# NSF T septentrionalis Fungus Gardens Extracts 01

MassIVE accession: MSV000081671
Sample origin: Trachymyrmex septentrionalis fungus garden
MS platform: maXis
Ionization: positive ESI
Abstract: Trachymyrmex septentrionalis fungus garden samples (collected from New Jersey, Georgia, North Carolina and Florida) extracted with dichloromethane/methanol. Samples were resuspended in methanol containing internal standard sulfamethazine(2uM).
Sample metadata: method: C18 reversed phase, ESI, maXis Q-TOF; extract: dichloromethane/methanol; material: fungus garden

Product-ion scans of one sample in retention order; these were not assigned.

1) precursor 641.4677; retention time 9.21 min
# major [above 25% of base peak]
216.1374, 234.1469, 235.1322, 253.1448, 262.1417, 280.1546, 281.1576, 298.1660, 299.1645, 477.3287
# minor [below 25%]
190.1570, 217.1215, 262.1750, 263.1459

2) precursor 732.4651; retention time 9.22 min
# major [above 25% of base peak]
364.3551, 365.3601, 732.4684
# minor [below 25%]
184.0718, 211.1323, 288.1602, 306.1654, 366.3636, 511.3324, 560.3867, 672.4461, 673.4446, 729.0103, 730.0110

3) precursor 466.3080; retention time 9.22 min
# major [above 25% of base peak]
293.1897
# minor [below 25%]
190.0844, 191.0947, 208.1007, 222.0361, 258.0887, 294.1985, 298.2356, 349.1656, 352.2071, 371.2363, 405.7047, 431.3885, 449.8574

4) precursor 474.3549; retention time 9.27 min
# major [above 25% of base peak]
362.2276, 474.3538
# minor [below 25%]
191.1461, 213.1069, 245.1698, 249.1141, 250.0995, 256.1086, 257.1050, 301.1490, 303.3065, 363.2368, 364.2267, 413.2604

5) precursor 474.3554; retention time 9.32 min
# major [above 25% of base peak]
306.1307, 360.2148, 361.1907, 362.2293, 363.2020, 474.3524
# minor [below 25%]
231.1153, 248.0886, 297.2919, 301.1380, 305.1290, 362.1919, 387.1515, 418.2574

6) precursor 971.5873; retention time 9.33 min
# major [above 25% of base peak]
259.1688, 260.1728, 733.4408, 734.4373, 897.5260, 898.5330, 938.5893, 939.5949, 971.5804
# minor [below 25%]
308.2921, 745.4673, 857.4470, 896.5096, 954.5820

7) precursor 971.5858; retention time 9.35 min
# major [above 25% of base peak]
259.1685, 897.5177, 898.5139, 938.5961, 939.5880, 968.6260, 971.5884
# minor [below 25%]
204.1067, 344.1642, 477.3350, 631.2324, 766.4140, 916.5344, 954.5937

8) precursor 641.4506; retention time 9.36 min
# major [above 25% of base peak]
477.3181
# minor [below 25%]
224.1267, 235.1376, 247.0593, 281.1463, 299.1552, 317.1891, 335.1960, 413.2628, 465.3208, 478.3262, 486.3485, 581.5753, 641.4452

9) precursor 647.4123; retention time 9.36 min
# major [above 25% of base peak]
236.1381, 263.1214, 281.1401, 645.4411, 647.4203
# minor [below 25%]
223.0969, 235.1282, 235.1566, 299.1476, 299.2080, 314.2840, 475.2632, 587.3854, 601.4838

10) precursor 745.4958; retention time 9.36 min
# major [above 25% of base peak]
184.0751, 195.0033, 573.3514, 603.5466, 604.5359, 663.4932, 685.4730, 686.4725, 745.4900
# minor [below 25%]
294.1076, 300.0513, 415.2455, 491.3470, 742.4842

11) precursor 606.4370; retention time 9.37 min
# major [above 25% of base peak]
190.1248, 217.1210, 235.1321, 258.1504, 276.1594, 277.1602, 322.1614, 336.1774, 337.1801, 434.2822, 435.2932, 494.3110, 606.4329
# minor [below 25%]
559.4608

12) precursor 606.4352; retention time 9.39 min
# major [above 25% of base peak]
217.1198, 258.1461, 276.1579, 277.1628, 322.1631, 336.1796, 434.2905, 606.4336
# minor [below 25%]
235.1384, 259.1500, 263.1313, 295.2077, 337.1844, 494.3139

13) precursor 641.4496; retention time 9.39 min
# major [above 25% of base peak]
317.1826, 318.1889, 477.3201
# minor [below 25%]
190.1191, 241.0704, 282.1439, 329.0045, 388.2439, 392.2525, 417.3174, 440.9731, 475.3341, 477.4167, 478.3292

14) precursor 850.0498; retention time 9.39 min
# major [above 25% of base peak]
807.9983
# minor [below 25%]
261.1938, 263.1294, 293.2168, 309.1354, 335.1673, 351.1491, 371.1658, 507.2742, 513.2858, 642.4554, 735.0620, 809.0003, 847.5339

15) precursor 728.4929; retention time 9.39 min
# major [above 25% of base peak]
176.9962, 195.9733, 213.0789, 241.0763, 306.2723, 337.0975, 343.1991, 361.2098, 381.2143, 382.2161, 537.2789, 588.5420, 662.9156, 728.4847

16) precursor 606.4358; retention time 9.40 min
# major [above 25% of base peak]
217.1241, 235.1335, 258.1465, 276.1603, 295.2050, 322.1643, 336.1829, 434.2881, 606.4312
# minor [below 25%]
277.1591, 323.1674, 364.1772, 382.1832, 494.3122

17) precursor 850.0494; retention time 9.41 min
# major [above 25% of base peak]
808.0010
# minor [below 25%]
217.1150, 229.0803, 232.9556, 235.2176, 266.2523, 309.1339, 315.1761, 391.2018, 443.3005, 463.3386, 734.5180, 809.0032, 846.5287

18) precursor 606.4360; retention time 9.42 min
# major [above 25% of base peak]
217.1232, 235.1312, 258.1478, 276.1586, 295.2050, 322.1622, 336.1803, 434.2907
# minor [below 25%]
259.1508, 277.1635, 364.1754, 382.1861, 494.3093, 606.4367

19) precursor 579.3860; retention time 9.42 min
# major [above 25% of base peak]
577.3706, 579.3871
# minor [below 25%]
186.1307, 189.0224, 213.0729, 214.0902, 344.1426, 411.1859, 425.2988, 437.2365, 465.2407, 465.2818, 519.4465, 522.3143

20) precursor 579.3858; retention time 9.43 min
# major [above 25% of base peak]
579.3841
# minor [below 25%]
222.8754, 228.0838, 251.1707, 274.1346, 280.0480, 282.2801, 317.1851, 351.1764, 465.2394, 467.2661, 474.9919, 523.3214, 577.3669

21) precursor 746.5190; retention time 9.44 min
# major [above 25% of base peak]
241.0762, 389.2520, 390.2564, 447.3008, 505.3374, 561.3668, 579.3904, 603.5274, 604.5283, 679.4656, 686.4772, 744.4583
# minor [below 25%]
598.4881, 663.4917

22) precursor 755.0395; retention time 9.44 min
# major [above 25% of base peak]
175.1376, 184.0689, 389.3011, 447.2901, 448.3044, 451.3149, 504.2927, 505.3290, 563.3920, 621.4377, 654.4843, 679.4712, 711.9720, 753.3812

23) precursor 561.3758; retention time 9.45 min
# major [above 25% of base peak]
237.1119, 281.2964, 282.2794, 558.4396, 561.3749
# minor [below 25%]
197.0688, 215.0383, 310.3123, 362.2254, 449.2513, 451.2715, 472.0637, 559.4449, 559.6307

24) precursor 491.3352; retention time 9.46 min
# major [above 25% of base peak]
491.3321
# minor [below 25%]
202.1183, 203.1813, 204.0609, 207.8780, 267.0894, 344.1583, 347.1841, 377.1870, 378.1779, 379.2087, 433.3341, 488.1790, 489.4392

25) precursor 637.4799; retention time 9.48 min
# major [above 25% of base peak]
223.1457, 251.1364, 269.1487, 353.2047, 381.2798, 382.2863, 423.2829, 441.2977, 442.3043, 465.3291, 493.4055, 553.4189, 577.4587, 637.4719

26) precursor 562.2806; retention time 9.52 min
# major [above 25% of base peak]
247.2060, 282.2773, 310.3099
# minor [below 25%]
189.1274, 233.1510, 248.2084, 299.3042, 309.3293, 327.3364, 356.1125, 395.2939, 396.2979, 506.2161, 562.2823

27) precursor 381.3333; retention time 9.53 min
# major [above 25% of base peak]
364.2031, 378.2281, 379.2300, 379.3724
# minor [below 25%]
202.0758, 250.1605, 254.1104, 268.2511, 296.1965, 321.1488, 322.1654, 349.0914, 365.2081, 379.2881

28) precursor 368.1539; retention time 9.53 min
# major [above 25% of base peak]
199.9667
# minor [below 25%]
165.9728, 166.9796, 166.9961, 169.0243, 189.0142, 200.9681, 201.9654, 202.9639, 267.1045, 269.1465, 284.2948, 285.2929, 309.1750

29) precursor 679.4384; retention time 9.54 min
# major [above 25% of base peak]
239.0920, 677.4226, 679.4453
# minor [below 25%]
193.0850, 195.0985, 221.0810, 237.0802, 257.0990, 291.0203, 311.1470, 430.1315, 563.0906, 619.4299, 676.4771

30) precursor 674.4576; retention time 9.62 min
# major [above 25% of base peak]
250.1419, 293.1710, 335.2167, 391.2795, 421.2545, 674.4647
# minor [below 25%]
248.1370, 251.1483, 294.1363, 295.1354, 361.2328, 477.3180, 611.4639, 672.4916

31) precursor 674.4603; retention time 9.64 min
# major [above 25% of base peak]
293.1716, 294.1330, 335.2209, 421.2540, 674.4630
# minor [below 25%]
208.1322, 222.1316, 250.1473, 391.2792, 422.2596, 478.3206, 502.3193, 503.2506, 575.5079

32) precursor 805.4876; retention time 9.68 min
# major [above 25% of base peak]
415.1737, 471.2353, 527.3019, 528.3066, 619.2897, 750.5485
# minor [below 25%]
417.1756, 472.2345, 529.3102, 563.2218, 665.4504, 675.3584, 732.4146, 787.4775

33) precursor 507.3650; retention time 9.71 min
# major [above 25% of base peak]
507.3651
# minor [below 25%]
242.8472, 265.1589, 318.7914, 328.3022, 338.8036, 354.8209, 388.1571, 395.2396, 396.2352, 403.1994, 403.3084, 422.3106, 434.3890

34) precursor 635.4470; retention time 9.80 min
# major [above 25% of base peak]
633.4366, 635.4519
# minor [below 25%]
180.0770, 187.1437, 189.1404, 295.2287, 365.2577, 375.3156, 459.3075, 501.3771, 505.3090, 521.3098, 523.3210, 589.2523

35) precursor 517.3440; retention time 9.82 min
# major [above 25% of base peak]
251.0488, 307.1087, 363.1696
# minor [below 25%]
174.0709, 189.1603, 193.0820, 202.0813, 252.0493, 254.1555, 293.1878, 308.1127, 364.1737, 407.2292, 419.2340

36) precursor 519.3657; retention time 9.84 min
# major [above 25% of base peak]
251.0473, 252.0505, 295.1167, 307.1088, 363.1731, 407.2425, 519.3617
# minor [below 25%]
190.9053, 203.1447, 278.1520, 308.1044, 364.1811, 395.7399, 516.5123

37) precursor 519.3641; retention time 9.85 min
# major [above 25% of base peak]
519.3644
# minor [below 25%]
215.0683, 269.1684, 295.1124, 307.1059, 334.1933, 363.1712, 364.1739, 377.1839, 389.2591, 407.2374, 468.1767, 517.3000, 517.5184

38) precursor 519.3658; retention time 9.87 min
# major [above 25% of base peak]
407.2392, 517.3929, 519.3643
# minor [below 25%]
175.1512, 189.1667, 215.0806, 217.1613, 251.1837, 277.1045, 284.0312, 291.1583, 307.1115, 363.1748, 517.5114

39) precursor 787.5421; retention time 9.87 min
# major [above 25% of base peak]
727.5189, 787.5513
# minor [below 25%]
184.0744, 184.1033, 219.1433, 239.0626, 257.2296, 299.1841, 371.2109, 407.2956, 566.4113, 728.5175, 785.5205, 785.7670

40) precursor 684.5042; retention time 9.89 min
# major [above 25% of base peak]
309.1359, 382.2224, 494.3418, 512.3503, 519.3671, 520.3699, 624.4810
# minor [below 25%]
224.1504, 277.1392, 306.1311, 310.1425, 357.1891, 493.3990, 626.4823

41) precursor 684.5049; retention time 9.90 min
# major [above 25% of base peak]
309.1297, 519.3661
# minor [below 25%]
182.0873, 185.0907, 190.9007, 210.0773, 251.1061, 263.1267, 291.1184, 310.1344, 359.0316, 382.2261, 440.2464, 494.3444

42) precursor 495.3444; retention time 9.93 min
# major [above 25% of base peak]
383.2199, 384.2196, 495.3488
# minor [below 25%]
187.1077, 211.1333, 263.9772, 264.2408, 265.1728, 294.1412, 311.2045, 365.1637, 446.4478, 492.4376, 493.3817

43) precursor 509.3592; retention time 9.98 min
# major [above 25% of base peak]
397.2309, 509.3630
# minor [below 25%]
195.0740, 208.2052, 224.2011, 242.0658, 297.0974, 339.2892, 369.8175, 381.3910, 383.8124, 395.2239, 398.2547, 442.9755

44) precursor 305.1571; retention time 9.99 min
# major [above 25% of base peak]
305.1540
# minor [below 25%]
179.0732, 224.2101, 234.9094, 235.9005, 250.1414, 263.2135, 303.1378

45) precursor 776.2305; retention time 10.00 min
# major [above 25% of base peak]
299.0623, 355.0697, 356.0718, 359.0284
# minor [below 25%]
223.0630, 225.0466, 281.0501, 285.0091, 341.0166, 357.0668, 360.0279, 361.0258, 371.1000, 429.0871

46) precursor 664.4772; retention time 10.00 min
# major [above 25% of base peak]
492.3374, 552.3521, 553.3508, 664.4780
# minor [below 25%]
175.1479, 216.1354, 278.1409, 334.2046, 377.2035, 380.2051, 396.2388, 440.2245, 441.2274, 493.3322

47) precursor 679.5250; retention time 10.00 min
# major [above 25% of base peak]
335.1970, 336.2029, 391.2567, 465.3296, 596.4733, 679.5341
# minor [below 25%]
252.1451, 279.1380, 325.1368, 377.2384, 409.2625, 494.4133, 595.4833, 677.4727

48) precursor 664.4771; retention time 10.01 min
# major [above 25% of base peak]
552.3545, 664.4805
# minor [below 25%]
225.0428, 257.2327, 380.2061, 390.2789, 396.2383, 418.2581, 440.2227, 492.3269, 493.3386, 510.3447, 553.3530, 661.4611

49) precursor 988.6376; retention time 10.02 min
# major [above 25% of base peak]
988.6373
# minor [below 25%]
335.1534, 395.1768, 432.1997, 435.2599, 471.1974, 477.3070, 506.2808, 579.5334, 644.4268, 854.6812, 869.5856, 927.5895, 986.6229

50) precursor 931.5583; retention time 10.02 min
# major [above 25% of base peak]
565.2454, 566.2471, 653.2642, 655.2714, 931.5565
# minor [below 25%]
318.1775, 566.3571, 567.2532, 589.1666, 593.2452, 621.2382, 625.2703, 648.1808, 654.2588

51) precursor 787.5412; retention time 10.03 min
# major [above 25% of base peak]
727.5208, 787.5420
# minor [below 25%]
184.0735, 295.1188, 336.2216, 519.3432, 705.5372, 728.5303, 729.5201, 784.1693, 785.2039, 785.3869, 785.4940, 786.0117

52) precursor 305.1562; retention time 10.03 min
# major [above 25% of base peak]
305.1549
# minor [below 25%]
175.1462, 192.0168, 193.8721, 201.1605, 217.8837, 234.8995, 235.8901, 246.8970, 251.9202, 256.1127, 290.0995

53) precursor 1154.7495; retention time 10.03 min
# major [above 25% of base peak]
259.1712, 563.2264, 635.2858, 636.2838, 691.3466, 745.2847, 746.2821, 747.4125, 801.3461, 802.3513, 803.3394, 803.4847, 857.4104, 858.4046

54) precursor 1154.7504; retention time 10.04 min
# major [above 25% of base peak]
635.2818, 691.3403, 745.2853, 746.2960, 747.3989, 749.4161, 783.3428, 801.3550, 802.3590, 857.4083, 858.4080, 859.5458, 913.4807, 951.5328

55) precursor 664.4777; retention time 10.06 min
# major [above 25% of base peak]
552.3492, 553.3522, 662.4905, 664.4745
# minor [below 25%]
260.1322, 278.1410, 324.1504, 380.2074, 396.2370, 440.2235, 492.3290, 508.3588, 548.3802, 550.3823

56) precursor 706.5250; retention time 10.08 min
# major [above 25% of base peak]
482.2746, 594.3999, 706.5240
# minor [below 25%]
306.1362, 307.1348, 324.1459, 352.1333, 370.1479, 446.2555, 465.2707, 548.4033, 563.5073, 595.3995, 704.4612

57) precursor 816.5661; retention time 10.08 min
# major [above 25% of base peak]
283.1190, 816.5582
# minor [below 25%]
282.1096, 284.1206, 325.1221, 335.1596, 362.1563, 599.5016, 600.5046, 601.4967, 704.4438, 756.5366, 814.5377, 815.0421

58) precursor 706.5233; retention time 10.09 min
# major [above 25% of base peak]
482.2757, 594.3964, 595.4061, 706.5240
# minor [below 25%]
177.0868, 265.1762, 306.1323, 352.1422, 370.1465, 436.2740, 446.2560, 464.2615, 483.2723, 548.3892

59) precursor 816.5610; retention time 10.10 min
# major [above 25% of base peak]
814.5383, 816.5582
# minor [below 25%]
237.1125, 265.1153, 281.1022, 283.1170, 362.1545, 363.1656, 380.1670, 599.4977, 756.5362, 757.5353, 813.5498, 815.0434

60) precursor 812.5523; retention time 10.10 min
# major [above 25% of base peak]
283.1140, 362.1609, 380.1690, 436.2313, 599.5039, 600.5063
# minor [below 25%]
203.1400, 360.1544, 363.1584, 434.2138, 437.2392, 492.3016, 493.2940, 548.3605

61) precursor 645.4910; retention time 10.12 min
# major [above 25% of base peak]
177.0887, 193.1196, 265.1781, 309.2038, 337.2331, 378.2269, 469.3490
# minor [below 25%]
178.0898, 266.1865, 286.1421, 332.2234, 397.2966, 406.2220, 425.3144

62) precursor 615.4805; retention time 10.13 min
# major [above 25% of base peak]
177.0884, 193.1192, 309.2043, 337.2354, 469.3484
# minor [below 25%]
178.0895, 179.1075, 194.1230, 213.0775, 265.1826, 294.1321, 338.2400, 497.3778, 505.3052

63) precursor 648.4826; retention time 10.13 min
# major [above 25% of base peak]
177.0875, 190.1221, 193.1180, 265.1765, 286.1427, 304.1557, 309.2031, 322.1665, 337.2362, 378.2292, 406.2264
# minor [below 25%]
226.1248, 462.2801, 537.3630

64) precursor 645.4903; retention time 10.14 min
# major [above 25% of base peak]
177.0886, 190.1239, 193.1204, 265.1767, 286.1422, 322.1662, 337.2364, 378.2255, 469.3506
# minor [below 25%]
178.0790, 309.2009, 406.2216, 434.2919, 490.3557

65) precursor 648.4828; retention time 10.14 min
# major [above 25% of base peak]
286.1435, 378.2269
# minor [below 25%]
177.0898, 190.1193, 193.1210, 226.1219, 245.1155, 265.1785, 304.1539, 360.2163, 379.2315, 406.2187, 536.3572, 646.2588

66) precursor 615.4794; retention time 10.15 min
# major [above 25% of base peak]
177.0869, 193.1226, 337.2354, 469.3490
# minor [below 25%]
178.0890, 194.1252, 195.0658, 209.1492, 213.0740, 265.1754, 309.2012, 338.2393, 470.3470, 497.3803

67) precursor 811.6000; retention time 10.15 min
# major [above 25% of base peak]
362.1580, 363.1678, 380.1721
# minor [below 25%]
281.0984, 298.1408, 316.1560, 320.1496, 323.1162, 338.1631, 360.1467, 381.1760, 436.2346, 599.5062, 600.4991

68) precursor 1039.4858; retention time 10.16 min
# major [above 25% of base peak]
871.5701, 872.5746
# minor [below 25%]
533.2563, 592.2659, 593.2805, 594.2769, 871.6924, 873.5818, 874.5789

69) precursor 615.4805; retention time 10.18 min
# major [above 25% of base peak]
177.0885, 193.1191, 195.0675, 223.0611, 241.0748, 309.2017, 337.2358, 469.3479
# minor [below 25%]
194.1208, 213.0792, 221.0435, 224.0712, 497.3818, 612.4151

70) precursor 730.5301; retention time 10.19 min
# major [above 25% of base peak]
221.0804, 237.0795, 239.0911, 728.4955
# minor [below 25%]
182.0805, 193.0854, 195.1009, 207.1011, 240.0927, 255.0805, 279.0866, 305.2102, 336.1396, 340.2165

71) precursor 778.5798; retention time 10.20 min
# major [above 25% of base peak]
778.5798
# minor [below 25%]
184.0720, 265.1623, 299.0635, 325.2035, 334.1659, 491.0573, 664.4025, 693.9910, 719.5720, 760.5674, 775.5327, 776.5376, 776.6030

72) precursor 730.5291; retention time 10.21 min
# major [above 25% of base peak]
730.5223
# minor [below 25%]
193.0866, 221.0788, 237.0733, 239.0900, 240.0932, 255.0891, 257.0980, 281.0999, 340.2152, 470.3586, 589.5167, 618.3955, 728.5167

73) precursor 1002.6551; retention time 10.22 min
# major [above 25% of base peak]
1002.6437
# minor [below 25%]
349.1656, 404.2063, 405.2094, 409.1839, 423.2198, 429.0880, 464.9517, 465.2355, 564.0942, 758.5488, 788.4295, 942.6489, 943.6244

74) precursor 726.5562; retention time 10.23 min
# major [above 25% of base peak]
200.0891, 211.0694, 228.0888, 239.0906, 244.1302, 246.1536, 290.1353, 336.1427, 337.1499, 442.2833, 452.3294, 470.3461, 554.4030, 666.5457

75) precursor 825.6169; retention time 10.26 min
# major [above 25% of base peak]
306.1678, 334.1655, 335.1694, 352.1756
# minor [below 25%]
283.1183, 288.1588, 332.1501, 350.1560, 353.1736, 464.3028, 498.3459, 768.5372, 822.5350, 823.5855

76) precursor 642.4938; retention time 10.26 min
# major [above 25% of base peak]
193.0484, 211.0586, 229.0725
# minor [below 25%]
187.1524, 202.0696, 212.0676, 296.1850, 309.1335, 334.2113, 384.0529, 561.4170, 608.3287, 639.3787, 640.9066

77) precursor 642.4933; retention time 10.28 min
# major [above 25% of base peak]
184.0600, 193.0476, 202.0705, 211.0600, 213.0741, 229.0718, 268.1893, 296.1842, 314.1935
# minor [below 25%]
235.0527, 315.2082, 332.2121, 398.3316, 426.3325

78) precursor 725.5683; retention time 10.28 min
# major [above 25% of base peak]
294.1334
# minor [below 25%]
234.2239, 244.1291, 248.1265, 250.1400, 266.1405, 276.1207, 276.1587, 290.1383, 295.1349, 308.1471, 312.1429, 322.1928, 723.4647

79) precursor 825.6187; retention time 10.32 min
# major [above 25% of base peak]
334.1639, 335.1671, 352.1739
# minor [below 25%]
260.1660, 288.1597, 289.1580, 306.1690, 307.1719, 316.1550, 317.1570, 323.1970, 353.1788, 566.3361, 770.5517

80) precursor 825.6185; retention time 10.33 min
# major [above 25% of base peak]
334.1640, 352.1747
# minor [below 25%]
242.1521, 270.1541, 288.1613, 289.1624, 306.1698, 316.1523, 323.1620, 332.1524, 335.1626, 350.1564, 353.1822, 529.3616

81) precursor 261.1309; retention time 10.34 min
# major [above 25% of base peak]
261.1311
# minor [below 25%]
178.1007, 185.1053, 189.0999, 191.1494, 206.1159, 230.8656, 246.9061

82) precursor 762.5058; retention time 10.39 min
# major [above 25% of base peak]
457.2282, 599.5034, 621.4846, 622.4866, 704.5421, 719.4589, 760.5142, 762.5141
# minor [below 25%]
263.2365, 323.2916, 344.2198, 350.1711, 720.4741, 760.6113

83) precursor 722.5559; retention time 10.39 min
# major [above 25% of base peak]
308.1472
# minor [below 25%]
205.0873, 244.1350, 245.1412, 250.1461, 262.1435, 272.1255, 280.1512, 288.1147, 290.1372, 309.1573, 331.1645, 340.2055, 452.3369

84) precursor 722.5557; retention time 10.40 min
# major [above 25% of base peak]
251.0902, 262.1465, 290.1392, 308.1493
# minor [below 25%]
216.1445, 234.1475, 244.1376, 245.1399, 250.1412, 272.1307, 280.1507, 291.1426, 309.1498, 326.1592

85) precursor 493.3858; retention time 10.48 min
# major [above 25% of base peak]
269.1367, 381.2613, 382.2657, 493.3849
# minor [below 25%]
223.1306, 270.1385, 364.8112, 383.2669

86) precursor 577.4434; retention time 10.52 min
# major [above 25% of base peak]
327.0754, 517.4183, 577.4493
# minor [below 25%]
195.1461, 239.2394, 256.1953, 271.1855, 279.2322, 299.3049, 334.1548, 383.3025, 405.3036, 518.4354, 575.4212

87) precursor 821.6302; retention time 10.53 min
# major [above 25% of base peak]
345.2179, 389.2051
# minor [below 25%]
277.1490, 305.1512, 317.2219, 323.1572, 346.2215, 347.2245, 388.2431, 407.2144, 477.3067, 537.3466, 565.4199, 761.6049

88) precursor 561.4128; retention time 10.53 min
# major [above 25% of base peak]
337.1614, 449.2874, 561.4150
# minor [below 25%]
213.1332, 225.0333, 262.2480, 310.3134, 331.9749, 338.1681, 450.2892, 486.4918, 503.4356, 559.3745, 559.5126

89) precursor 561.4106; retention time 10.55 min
# major [above 25% of base peak]
337.1638, 449.2879, 561.4119
# minor [below 25%]
171.9994, 209.0440, 271.0241, 280.1633, 310.3130, 337.3776, 363.1531, 450.2954, 529.4584, 559.3834, 559.5089

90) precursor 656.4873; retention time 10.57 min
# major [above 25% of base peak]
264.1262, 544.3613, 656.4873
# minor [below 25%]
179.0257, 188.1251, 192.1343, 209.0819, 282.1367, 283.1378, 416.2396, 432.2371, 545.3466, 546.3730, 654.0961

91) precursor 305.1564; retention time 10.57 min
# major [above 25% of base peak]
305.1580
# minor [below 25%]
203.8605, 215.8899, 253.9106, 257.1277, 270.9219, 274.1151, 277.1218, 281.8885
